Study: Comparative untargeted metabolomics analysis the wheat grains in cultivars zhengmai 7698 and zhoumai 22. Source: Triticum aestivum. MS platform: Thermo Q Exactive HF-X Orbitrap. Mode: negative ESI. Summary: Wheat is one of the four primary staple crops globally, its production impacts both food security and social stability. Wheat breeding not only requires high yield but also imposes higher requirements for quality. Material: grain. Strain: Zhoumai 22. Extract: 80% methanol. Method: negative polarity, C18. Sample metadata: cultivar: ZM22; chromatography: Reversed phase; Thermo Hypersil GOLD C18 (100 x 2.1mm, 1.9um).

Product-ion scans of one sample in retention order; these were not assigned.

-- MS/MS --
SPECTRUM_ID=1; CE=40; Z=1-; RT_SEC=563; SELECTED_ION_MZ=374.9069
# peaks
* 94.018; I=4
* 102.956; I=100
* 112.985; I=22
* 170.946; I=10
* 238.799; I=5
* 238.935; I=18
* 300.965; I=8
* 301.007; I=23
* 307.193; I=8
* 314.991; I=5
* 354.995; I=6

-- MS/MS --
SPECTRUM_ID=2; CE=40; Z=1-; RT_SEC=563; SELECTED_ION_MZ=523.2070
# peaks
* 78.958; I=34
* 85.091; I=3
* 96.969; I=5
* 108.910; I=3
* 112.984; I=39
* 114.990; I=10
* 152.995; I=100
* 180.973; I=5
* 216.050; I=34
* 220.983; I=21
* 222.044; I=4
* 226.078; I=6
* 232.946; I=4
* 248.964; I=11
* 250.968; I=9
* 260.813; I=4
* 279.236; I=5
* 282.837; I=3
* 300.980; I=9
* 316.953; I=4
* 455.215; I=19

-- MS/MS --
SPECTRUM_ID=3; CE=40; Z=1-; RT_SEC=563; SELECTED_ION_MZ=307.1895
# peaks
* 99.005; I=2
* 102.956; I=100
* 112.984; I=13
* 140.902; I=2
* 170.946; I=8
* 215.976; I=2
* 216.014; I=3
* 216.051; I=7
* 216.992; I=3
* 218.989; I=3
* 221.759; I=3
* 226.995; I=4
* 238.934; I=5
* 238.995; I=3
* 239.202; I=44
* 247.003; I=3
* 266.992; I=7
* 286.997; I=4
* 300.988; I=3
* 307.188; I=25

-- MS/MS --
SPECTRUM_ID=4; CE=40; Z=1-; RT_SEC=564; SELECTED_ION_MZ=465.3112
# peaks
* 50.999; I=6
* 74.024; I=60
* 116.050; I=37
* 130.067; I=5
* 142.066; I=9
* 159.094; I=9
* 163.062; I=9
* 203.082; I=57
* 205.162; I=12
* 216.779; I=15
* 216.806; I=38
* 223.135; I=7
* 233.005; I=7
* 255.233; I=100
* 300.983; I=16
* 318.249; I=13
* 336.258; I=9
* 337.189; I=23
* 352.012; I=6
* 384.992; I=6

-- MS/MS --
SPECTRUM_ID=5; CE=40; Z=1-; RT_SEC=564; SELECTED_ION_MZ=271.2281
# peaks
* 187.000; I=1
* 202.995; I=2
* 204.991; I=3
* 223.210; I=3
* 225.222; I=55
* 230.988; I=1
* 250.996; I=2
* 271.228; I=100

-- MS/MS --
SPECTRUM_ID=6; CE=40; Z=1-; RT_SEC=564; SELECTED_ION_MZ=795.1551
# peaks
* 62.463; I=12
* 67.308; I=4
* 200.535; I=5
* 213.467; I=100
* 300.969; I=12
* 301.011; I=14

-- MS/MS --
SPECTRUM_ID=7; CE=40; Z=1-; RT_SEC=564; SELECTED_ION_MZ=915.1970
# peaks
* 111.849; I=13
* 172.864; I=15
* 300.964; I=51
* 301.008; I=100
* 318.145; I=15
* 368.785; I=18
* 452.505; I=16
* 681.164; I=16
* 711.175; I=44

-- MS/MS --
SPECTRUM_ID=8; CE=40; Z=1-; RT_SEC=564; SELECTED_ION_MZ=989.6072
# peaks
* 79.984; I=6
* 142.033; I=7
* 163.826; I=9
* 214.857; I=100
* 300.977; I=16
* 329.235; I=13
* 481.715; I=8

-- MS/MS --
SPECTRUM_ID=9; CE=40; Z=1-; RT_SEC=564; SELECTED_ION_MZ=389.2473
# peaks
* 65.030; I=15
* 138.836; I=16
* 152.996; I=18
* 210.246; I=14
* 216.079; I=99
* 216.106; I=60
* 253.217; I=100
* 300.983; I=36
* 368.983; I=21

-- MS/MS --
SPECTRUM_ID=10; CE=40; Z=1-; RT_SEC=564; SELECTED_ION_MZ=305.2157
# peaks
* 79.956; I=52
* 80.964; I=4
* 118.967; I=11
* 146.960; I=46
* 174.956; I=80
* 180.924; I=3
* 181.010; I=4
* 190.994; I=3
* 200.998; I=3
* 216.018; I=3
* 216.059; I=6
* 216.095; I=11
* 216.991; I=6
* 221.760; I=3
* 236.952; I=10
* 244.985; I=7
* 264.994; I=11
* 284.999; I=7
* 300.992; I=6
* 305.215; I=100

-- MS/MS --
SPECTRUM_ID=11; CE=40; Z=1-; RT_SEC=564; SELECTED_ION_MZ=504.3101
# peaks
* 78.958; I=14
* 152.995; I=2
* 168.042; I=3
* 215.753; I=2
* 224.069; I=8
* 242.080; I=2
* 279.233; I=100
* 504.310; I=56

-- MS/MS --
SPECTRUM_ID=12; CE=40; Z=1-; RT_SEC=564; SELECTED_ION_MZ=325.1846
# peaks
* 58.034; I=3
* 118.835; I=3
* 134.059; I=3
* 149.098; I=4
* 183.011; I=32
* 184.021; I=5
* 264.992; I=5
* 284.998; I=4
* 300.995; I=8
* 304.989; I=6
* 310.201; I=3
* 325.184; I=100

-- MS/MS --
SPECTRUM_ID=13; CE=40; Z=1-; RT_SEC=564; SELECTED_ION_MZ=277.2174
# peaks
* 133.840; I=1
* 146.083; I=4
* 147.082; I=4
* 188.996; I=1
* 191.074; I=2
* 192.992; I=5
* 209.081; I=2
* 212.999; I=1
* 215.961; I=13
* 216.992; I=2
* 228.991; I=3
* 233.191; I=11
* 236.998; I=2
* 256.988; I=4
* 277.221; I=100

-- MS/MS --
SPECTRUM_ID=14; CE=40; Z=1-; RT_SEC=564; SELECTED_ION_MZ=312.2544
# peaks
* 74.024; I=100
* 118.966; I=2
* 146.962; I=8
* 147.964; I=5
* 149.097; I=5
* 174.958; I=11
* 175.959; I=19
* 268.269; I=7
* 300.981; I=10

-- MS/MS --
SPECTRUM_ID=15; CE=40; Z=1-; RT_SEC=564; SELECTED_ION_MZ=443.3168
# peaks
* 85.863; I=4
* 96.010; I=4
* 102.956; I=76
* 107.050; I=10
* 109.065; I=56
* 112.984; I=28
* 170.946; I=14
* 180.974; I=6
* 215.263; I=25
* 238.931; I=32
* 239.203; I=6
* 289.254; I=19
* 301.004; I=12
* 306.921; I=6
* 397.318; I=7
* 399.328; I=4
* 402.993; I=5
* 443.317; I=100

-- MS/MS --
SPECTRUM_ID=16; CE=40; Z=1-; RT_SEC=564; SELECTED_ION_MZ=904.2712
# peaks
* 193.856; I=5
* 213.750; I=100
* 300.969; I=11
* 301.010; I=15
* 576.133; I=6
* 716.922; I=6

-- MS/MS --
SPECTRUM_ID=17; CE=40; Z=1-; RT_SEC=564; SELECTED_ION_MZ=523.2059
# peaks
* 63.017; I=4
* 78.958; I=42
* 112.985; I=56
* 114.990; I=18
* 152.995; I=100
* 180.974; I=5
* 220.983; I=27
* 226.076; I=9
* 248.963; I=15
* 250.968; I=13
* 301.001; I=20
* 415.042; I=5
* 455.219; I=24
* 485.804; I=5

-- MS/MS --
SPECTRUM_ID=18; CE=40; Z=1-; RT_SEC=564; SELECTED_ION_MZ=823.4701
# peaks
* 91.076; I=43
* 221.747; I=100
* 300.970; I=84
* 301.018; I=78
* 335.826; I=47
* 358.016; I=46
* 709.212; I=47
* 710.230; I=55

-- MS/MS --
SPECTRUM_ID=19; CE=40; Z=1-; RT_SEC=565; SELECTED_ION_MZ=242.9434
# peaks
* 118.965; I=15
* 146.960; I=69
* 160.976; I=3
* 174.956; I=100

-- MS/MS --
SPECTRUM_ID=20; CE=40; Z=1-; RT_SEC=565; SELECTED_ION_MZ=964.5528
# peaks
* 173.176; I=7
* 214.061; I=100
* 214.087; I=24
* 274.316; I=7
* 300.976; I=26
* 303.227; I=8
* 427.498; I=8
* 506.070; I=8
* 542.745; I=7
* 922.014; I=9

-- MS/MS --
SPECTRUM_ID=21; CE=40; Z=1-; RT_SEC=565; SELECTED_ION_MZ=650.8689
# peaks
* 141.086; I=52
* 174.957; I=87
* 242.946; I=73
* 300.996; I=100
* 331.384; I=57

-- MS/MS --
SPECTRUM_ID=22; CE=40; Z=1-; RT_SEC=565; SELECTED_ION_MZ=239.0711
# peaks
* 74.990; I=4
* 91.021; I=5
* 102.956; I=28
* 112.986; I=3
* 149.010; I=2
* 171.104; I=3
* 178.995; I=1
* 190.995; I=2
* 195.140; I=1
* 199.002; I=2
* 206.999; I=1
* 218.990; I=2
* 219.010; I=1
* 223.028; I=54
* 224.050; I=2
* 239.071; I=100

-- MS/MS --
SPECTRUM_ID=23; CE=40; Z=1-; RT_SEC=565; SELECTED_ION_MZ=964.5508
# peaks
* 158.198; I=10
* 179.982; I=14
* 197.020; I=10
* 278.082; I=12
* 300.983; I=100
* 426.464; I=12
* 548.215; I=14
* 664.312; I=14
* 710.386; I=23
* 728.501; I=11

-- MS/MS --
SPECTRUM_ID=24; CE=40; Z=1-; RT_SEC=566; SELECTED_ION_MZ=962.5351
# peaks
* 112.986; I=12
* 158.122; I=13
* 268.288; I=14
* 300.980; I=100
* 577.642; I=14
* 711.149; I=34
* 726.058; I=12
* 845.108; I=13

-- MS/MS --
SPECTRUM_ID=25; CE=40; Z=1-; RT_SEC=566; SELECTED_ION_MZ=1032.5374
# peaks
* 221.746; I=51
* 279.240; I=21
* 300.889; I=22
* 300.942; I=28
* 301.002; I=100
* 548.853; I=21
* 616.473; I=23
* 757.134; I=22
* 789.089; I=20

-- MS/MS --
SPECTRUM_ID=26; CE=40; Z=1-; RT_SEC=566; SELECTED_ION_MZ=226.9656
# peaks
* 70.998; I=5
* 86.993; I=7
* 92.995; I=4
* 102.989; I=10
* 114.988; I=19
* 128.996; I=3
* 130.983; I=81
* 140.996; I=5
* 142.992; I=15
* 152.997; I=5
* 158.978; I=100
* 159.008; I=4
* 163.000; I=10
* 178.995; I=9
* 181.072; I=6
* 181.104; I=3
* 183.007; I=3
* 187.000; I=3
* 187.020; I=3
* 199.002; I=4
* 206.263; I=3
* 206.990; I=11
* 207.008; I=5
* 210.975; I=4

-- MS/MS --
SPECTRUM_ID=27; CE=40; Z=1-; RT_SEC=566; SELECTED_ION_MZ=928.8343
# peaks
* 73.100; I=43
* 85.103; I=42
* 111.841; I=45
* 116.850; I=48
* 118.124; I=44
* 128.837; I=44
* 152.842; I=48
* 257.983; I=55
* 276.277; I=52
* 300.972; I=100
* 301.013; I=70
* 358.702; I=44
* 412.372; I=53
* 876.706; I=46

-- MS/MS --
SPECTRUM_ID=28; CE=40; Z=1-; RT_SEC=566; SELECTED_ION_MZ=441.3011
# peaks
* 76.089; I=14
* 83.903; I=14
* 96.960; I=14
* 109.066; I=44
* 121.066; I=15
* 145.950; I=14
* 146.962; I=45
* 149.062; I=53
* 174.958; I=66
* 221.745; I=33
* 236.949; I=20
* 301.000; I=33
* 304.917; I=33
* 381.284; I=32
* 397.310; I=100

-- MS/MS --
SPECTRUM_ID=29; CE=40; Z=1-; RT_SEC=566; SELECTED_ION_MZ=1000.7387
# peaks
* 78.959; I=14
* 152.996; I=6
* 213.765; I=85
* 226.183; I=5
* 279.233; I=100
* 300.995; I=24
* 377.300; I=5
* 382.428; I=6
* 746.050; I=5
* 811.012; I=6
* 854.362; I=5
* 931.153; I=6
* 1000.740; I=65

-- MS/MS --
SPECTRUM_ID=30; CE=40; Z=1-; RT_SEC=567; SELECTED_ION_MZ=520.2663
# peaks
* 78.958; I=16
* 112.985; I=100
* 129.050; I=6
* 152.997; I=25
* 180.974; I=14
* 218.053; I=39
* 248.961; I=52
* 255.233; I=73
* 300.995; I=14
* 312.301; I=7
* 316.954; I=19
* 410.392; I=6
* 433.249; I=7
* 452.278; I=78
